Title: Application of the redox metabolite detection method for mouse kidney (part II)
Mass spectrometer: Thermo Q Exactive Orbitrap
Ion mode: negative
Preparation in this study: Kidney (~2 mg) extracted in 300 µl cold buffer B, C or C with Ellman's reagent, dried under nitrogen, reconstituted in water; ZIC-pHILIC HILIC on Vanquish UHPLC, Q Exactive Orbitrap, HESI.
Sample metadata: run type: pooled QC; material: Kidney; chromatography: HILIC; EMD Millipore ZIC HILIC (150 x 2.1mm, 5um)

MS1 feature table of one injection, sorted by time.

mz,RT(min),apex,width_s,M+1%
203.050,3.19,4.8e5,16,-
260.150,3.19,2.4e5,18,-
189.113,3.19,2.0e5,22,-
174.077,3.19,1.9e5,18,-
158.010,3.19,1.8e5,15,-
241.083,3.19,1.5e5,8,-
362.073,3.19,1.2e5,15,8
188.939,3.19,1.1e5,12,-
449.970,3.19,1.1e5,10,-
126.056,3.19,1.1e5,18,-
199.982,3.19,1.0e5,28,-
466.076,3.19,9.7e4,10,-
236.005,3.19,9.4e4,5,-
151.963,3.19,8.4e4,9,-
239.165,3.19,7.8e4,7,-
144.975,3.22,1.8e5,92,-
103.999,3.22,1.8e5,59,-
152.971,3.22,1.4e5,13,-
148.024,3.22,1.3e5,53,-
94.993,3.22,8.2e4,7,-
198.954,3.22,8.2e4,22,-
367.971,3.24,5.1e5,16,20
99.009,3.24,3.8e5,21,-
167.989,3.24,3.7e5,16,-
111.009,3.24,3.5e5,26,-
150.986,3.24,3.0e5,18,-
188.072,3.24,1.2e5,18,-
321.965,3.24,1.2e5,8,-
415.009,3.24,1.1e5,4,-
204.976,3.24,1.0e5,9,-
96.985,3.24,1.0e5,18,-
140.978,3.24,1.0e5,53,-
284.163,3.24,9.6e4,13,-
227.071,3.24,9.5e4,6,-
113.061,3.24,9.2e4,7,-
370.580,3.24,8.0e4,9,-
123.999,3.24,7.9e4,6,-
255.160,3.24,7.6e4,13,-
172.958,3.27,3.0e5,22,-
460.904,3.27,2.6e5,22,-
188.002,3.27,2.3e5,15,-
128.035,3.27,2.2e5,40,-
90.971,3.27,1.1e5,37,-
308.099,3.27,1.1e5,9,-
306.964,3.27,1.1e5,26,-
398.002,3.27,1.0e5,22,-
98.025,3.27,7.7e4,9,-
448.966,3.29,4.0e5,35,-
176.039,3.29,4.5e5,16,-
179.992,3.29,1.9e5,65,-
396.948,3.29,1.3e5,23,-
270.008,3.29,1.0e5,12,-
224.083,3.29,1.0e5,4,-
113.024,3.29,9.2e4,18,-
412.082,3.29,9.2e4,10,-
151.000,3.29,8.1e4,41,-
88.988,3.29,7.9e4,10,-
167.994,3.32,3.9e5,16,-
131.035,3.32,3.0e5,19,-
86.000,3.32,1.4e5,7,-
107.050,3.32,9.5e4,13,-
267.233,3.32,8.6e4,54,-
124.991,3.34,2.1e5,13,-
320.973,3.34,1.6e5,14,-
153.988,3.34,1.5e5,7,-
186.004,3.34,1.1e5,12,-
464.893,3.34,1.1e5,10,-
522.219,3.34,8.5e4,10,-
147.020,3.36,8.9e5,18,-
426.913,3.36,3.6e5,9,-
178.984,3.36,2.3e5,13,-
321.156,3.36,2.2e5,18,-
190.970,3.36,1.7e5,6,-
127.972,3.36,1.6e5,9,-
339.961,3.36,1.2e5,9,-
449.921,3.36,9.2e4,7,-
74.025,3.36,8.9e4,15,-
169.123,3.36,8.8e4,9,-
220.046,3.36,8.3e4,7,-
427.010,3.36,8.3e4,3,-
183.066,3.39,6.9e5,18,-
199.997,3.39,6.4e5,21,-
151.051,3.39,4.5e5,12,-
426.976,3.39,1.7e5,8,-
188.020,3.39,1.4e5,7,-
123.045,3.39,1.1e5,7,-
102.056,3.39,1.0e5,6,-
200.174,3.39,8.8e4,16,-
335.947,3.39,8.2e4,4,-
488.912,3.39,7.6e4,12,-
223.028,3.39,7.6e4,4,-
248.079,3.41,5.0e5,15,-
185.960,3.41,4.6e5,18,-
231.077,3.41,4.5e5,15,-
448.919,3.41,4.0e5,12,-
382.948,3.41,3.8e5,11,-
231.135,3.41,1.5e5,6,-
417.097,3.41,1.4e5,7,-
225.186,3.41,1.0e5,3,-
430.927,3.43,3.8e5,15,-
156.959,3.44,8.1e5,16,-
87.045,3.44,7.8e5,18,-
268.046,3.44,6.6e5,13,22
113.036,3.44,4.2e5,12,-
85.030,3.44,3.2e5,37,-
213.012,3.44,2.9e5,15,-
128.964,3.44,2.7e5,13,-
120.009,3.44,2.4e5,46,-
145.014,3.44,2.3e5,12,-
173.009,3.44,2.2e5,12,-
95.014,3.44,1.9e5,10,-
139.963,3.44,1.8e5,9,-
366.970,3.44,1.7e5,7,-
302.967,3.44,1.7e5,4,-
155.963,3.44,1.7e5,7,-
87.009,3.44,1.6e5,71,-
261.088,3.44,1.0e5,6,-
251.104,3.44,9.3e4,9,-
136.004,3.46,5.5e5,18,-
142.963,3.46,5.3e5,13,-
405.197,3.46,3.1e5,20,-
170.958,3.46,2.9e5,9,-
261.958,3.46,2.1e5,6,-
239.060,3.46,1.3e5,3,-
291.949,3.46,8.8e4,3,-
822.913,3.49,8.5e5,12,-
289.954,3.49,7.9e5,17,-
71.014,3.49,3.2e5,10,-
293.968,3.49,1.4e5,10,-
117.019,3.51,7.7e5,12,-
260.993,3.51,5.8e5,4,-
417.951,3.51,4.1e5,3,-
154.993,3.51,3.4e5,6,-
137.036,3.51,3.1e5,13,-
291.957,3.51,2.5e5,16,-
531.943,3.51,2.1e5,7,-
151.981,3.53,5.2e5,10,-
254.698,3.53,5.1e5,6,-
111.994,3.53,4.0e5,9,-
432.921,3.53,3.6e5,4,-
618.956,3.55,4.1e5,13,-
230.947,3.56,9.4e5,12,-
233.986,3.56,3.0e5,4,-
201.021,3.58,7.3e5,6,-
309.985,3.58,3.3e5,4,-
308.989,3.58,3.3e5,4,-
276.988,3.61,8.9e5,4,-
82.996,3.61,7.5e5,15,-
335.135,3.61,5.4e5,10,-
257.938,3.63,6.5e5,6,-
395.054,3.63,5.6e5,10,-
262.977,3.66,8.0e5,6,-
259.963,3.70,9.3e5,6,-
202.987,3.70,9.3e5,7,-
241.974,3.70,7.6e5,7,-
258.481,3.92,4.5e5,19,-
395.174,4.02,8.6e5,10,-
305.978,4.07,8.6e5,7,-
309.984,4.14,5.8e5,7,-
417.951,4.14,5.7e5,7,-
432.921,4.14,5.5e5,3,-
87.009,4.16,8.0e5,13,-
227.202,4.16,7.7e5,47,-
120.999,4.16,5.3e5,16,-
231.995,4.16,5.3e5,5,-
277.995,4.16,5.1e5,9,-
283.264,4.19,5.2e5,62,-
256.237,4.19,4.6e5,5,-
257.872,4.19,4.4e5,6,-
381.982,4.19,3.3e5,8,-
188.093,4.21,6.7e5,12,-
394.757,4.21,3.3e5,7,-
228.996,4.21,3.0e5,5,-
395.054,4.21,2.9e5,6,-
130.051,4.24,8.0e5,19,-
794.940,4.24,3.7e5,9,-
279.233,4.24,3.0e5,50,-
264.161,4.24,2.0e5,3,-
273.001,4.26,7.5e5,16,-
604.002,4.26,3.2e5,9,-
135.051,4.26,3.3e5,12,-
258.016,4.26,2.6e5,3,-
259.970,4.26,2.3e5,4,-
117.019,4.28,9.4e5,22,-
325.185,4.28,4.2e5,60,-
189.004,4.28,3.5e5,13,-
182.010,4.28,2.5e5,9,-
261.150,4.28,2.5e5,7,-
395.177,4.28,2.5e5,3,-
257.868,4.28,2.2e5,5,-
228.205,4.28,2.1e5,10,-
196.984,4.28,2.1e5,84,-
229.011,4.28,2.0e5,12,-
258.092,4.28,1.9e5,3,-
418.942,4.28,1.8e5,4,-
249.149,4.28,1.5e5,3,-
267.233,4.28,1.3e5,10,-
282.252,4.31,2.7e5,9,-
201.002,4.31,2.2e5,12,-
394.878,4.31,2.1e5,8,-
